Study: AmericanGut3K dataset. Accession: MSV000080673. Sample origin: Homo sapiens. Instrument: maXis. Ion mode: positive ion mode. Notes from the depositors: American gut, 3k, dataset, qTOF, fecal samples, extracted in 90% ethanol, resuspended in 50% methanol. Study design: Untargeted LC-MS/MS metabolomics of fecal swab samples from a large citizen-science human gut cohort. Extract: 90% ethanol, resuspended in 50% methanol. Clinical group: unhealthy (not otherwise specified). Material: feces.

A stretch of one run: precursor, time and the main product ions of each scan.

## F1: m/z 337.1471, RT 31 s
m/e | int
136.074 | 9
144.099 | 6
159.114 | 6
182.080 | 8
190.020 | 6
251.109 | 8
322.141 | 11
335.127 | 11
335.162 | 13
337.145 | 100

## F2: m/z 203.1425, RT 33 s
m/e | int
86.078 | 8
86.098 | 100
87.101 | 12
99.046 | 8
168.066 | 7
184.065 | 6
184.136 | 7
186.111 | 12
193.029 | 11
203.141 | 68

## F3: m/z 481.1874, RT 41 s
m/e | int
165.057 | 9
207.056 | 10
231.079 | 11
261.189 | 13
282.127 | 8
301.120 | 10
348.135 | 8
403.105 | 8
450.046 | 8
481.191 | 100

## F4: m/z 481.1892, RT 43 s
m/e | int
164.111 | 9
186.086 | 8
196.072 | 8
214.077 | 9
335.108 | 10
421.174 | 8
463.179 | 14
478.982 | 9
479.219 | 12
481.187 | 100

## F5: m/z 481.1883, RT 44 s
m/e | int
127.051 | 5
160.075 | 4
166.084 | 6
168.061 | 7
186.098 | 4
214.081 | 5
219.083 | 4
293.097 | 4
334.104 | 5
481.190 | 100

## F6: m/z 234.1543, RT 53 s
m/e | int
84.084 | 20
86.098 | 47
115.041 | 21
132.103 | 100
141.068 | 19
187.145 | 56
215.142 | 31
216.143 | 28
218.044 | 20
234.155 | 56

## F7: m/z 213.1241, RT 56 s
m/e | int
83.021 | 3
89.060 | 31
121.073 | 3
133.085 | 18
140.069 | 6
177.114 | 6
195.123 | 100
196.125 | 11
197.130 | 4
213.127 | 8

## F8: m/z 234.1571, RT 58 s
m/e | int
132.103 | 100
141.136 | 11
152.068 | 10
161.034 | 9
187.145 | 52
188.139 | 14
194.924 | 10
199.106 | 11
207.013 | 9
215.138 | 53

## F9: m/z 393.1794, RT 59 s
m/e | int
98.975 | 100
151.941 | 83
161.068 | 66
216.125 | 73
245.091 | 88
260.112 | 80
285.091 | 78
332.127 | 85
375.198 | 78
377.180 | 83

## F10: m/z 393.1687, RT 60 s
m/e | int
100.061 | 11
198.131 | 9
209.127 | 10
231.143 | 16
256.094 | 11
305.178 | 9
325.142 | 9
351.032 | 10
378.256 | 10
393.173 | 100

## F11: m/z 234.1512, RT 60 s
m/e | int
75.065 | 22
84.046 | 14
86.097 | 15
90.877 | 22
119.004 | 16
132.100 | 62
144.104 | 14
148.076 | 15
187.144 | 100
215.140 | 72

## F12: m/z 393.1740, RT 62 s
m/e | int
84.090 | 9
140.067 | 9
196.053 | 8
227.133 | 8
284.983 | 7
324.086 | 8
349.003 | 11
360.027 | 11
391.087 | 10
393.170 | 100

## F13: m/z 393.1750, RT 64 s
m/e | int
85.064 | 6
194.143 | 8
227.209 | 6
298.001 | 8
315.068 | 8
321.155 | 6
374.100 | 6
391.145 | 6
391.188 | 7
393.174 | 100

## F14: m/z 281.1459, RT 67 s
m/e | int
134.079 | 9
136.075 | 100
137.080 | 37
152.071 | 11
165.053 | 11
200.924 | 12
232.049 | 11
236.111 | 12
237.173 | 11
264.099 | 11

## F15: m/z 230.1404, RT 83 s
m/e | int
86.025 | 5
86.097 | 100
97.991 | 7
113.969 | 8
116.075 | 6
166.123 | 10
184.137 | 18
186.097 | 6
187.107 | 5
230.140 | 26

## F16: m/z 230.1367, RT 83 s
m/e | int
86.097 | 100
116.069 | 7
158.092 | 4
170.982 | 4
184.136 | 19
185.163 | 12
206.043 | 6
213.159 | 6
217.111 | 4
230.139 | 20

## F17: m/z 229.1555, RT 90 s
m/e | int
84.047 | 20
86.098 | 28
90.947 | 13
97.991 | 15
116.073 | 18
179.125 | 15
182.086 | 31
184.132 | 68
185.106 | 17
229.153 | 100

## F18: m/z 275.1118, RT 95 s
m/e | int
86.062 | 6
89.060 | 5
115.086 | 8
130.127 | 5
177.093 | 5
214.917 | 6
231.088 | 9
232.093 | 5
273.023 | 6
275.112 | 100

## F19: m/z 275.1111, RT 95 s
m/e | int
128.140 | 5
129.101 | 15
157.099 | 7
174.095 | 5
217.125 | 6
231.084 | 5
252.017 | 6
257.144 | 5
273.136 | 5
275.110 | 100

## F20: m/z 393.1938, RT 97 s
m/e | int
133.084 | 76
136.070 | 65
149.023 | 61
175.113 | 69
278.124 | 73
299.006 | 71
344.073 | 59
348.774 | 98
376.129 | 57
391.172 | 100

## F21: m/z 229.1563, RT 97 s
m/e | int
86.097 | 100
116.069 | 53
118.089 | 26
118.933 | 12
129.096 | 8
130.055 | 9
136.072 | 16
184.137 | 37
211.098 | 9
229.154 | 55

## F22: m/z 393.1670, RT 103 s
m/e | int
140.067 | 67
172.116 | 67
182.115 | 86
204.063 | 70
248.070 | 86
256.019 | 98
258.129 | 70
278.063 | 100
297.983 | 70
391.200 | 81

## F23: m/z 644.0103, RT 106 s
m/e | int
81.030 | 9
246.075 | 8
394.979 | 10
404.189 | 9
492.583 | 9
531.092 | 14
602.012 | 9
602.102 | 9
637.988 | 9
644.014 | 100

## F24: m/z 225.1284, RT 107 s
m/e | int
115.053 | 5
115.845 | 6
120.086 | 6
131.137 | 9
153.036 | 7
161.110 | 28
165.140 | 7
207.113 | 100
208.114 | 14
217.111 | 6

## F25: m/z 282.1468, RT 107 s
m/e | int
81.043 | 16
90.978 | 20
124.088 | 21
130.088 | 17
142.097 | 68
161.042 | 14
245.097 | 16
252.138 | 14
266.188 | 100
268.128 | 23

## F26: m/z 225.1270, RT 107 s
m/e | int
107.058 | 5
161.106 | 61
164.052 | 5
167.074 | 6
194.060 | 9
200.980 | 6
207.112 | 100
207.158 | 6
208.114 | 17
225.125 | 85

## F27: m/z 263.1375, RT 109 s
m/e | int
85.047 | 3
86.093 | 9
87.099 | 6
159.091 | 4
180.032 | 3
223.011 | 3
245.088 | 3
261.094 | 5
261.131 | 100
263.136 | 30

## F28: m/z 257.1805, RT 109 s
m/e | int
89.060 | 30
133.086 | 28
134.088 | 3
151.095 | 5
177.111 | 6
195.124 | 3
239.087 | 3
239.114 | 4
239.149 | 100
240.150 | 12

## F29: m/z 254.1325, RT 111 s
m/e | int
87.042 | 4
89.061 | 27
103.041 | 7
121.085 | 4
133.086 | 34
147.063 | 4
151.096 | 4
177.114 | 7
207.120 | 13
239.150 | 100

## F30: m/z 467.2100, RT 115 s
m/e | int
91.053 | 6
94.062 | 5
199.145 | 6
229.156 | 12
231.173 | 11
270.715 | 5
359.139 | 4
451.115 | 4
452.143 | 5
467.210 | 100
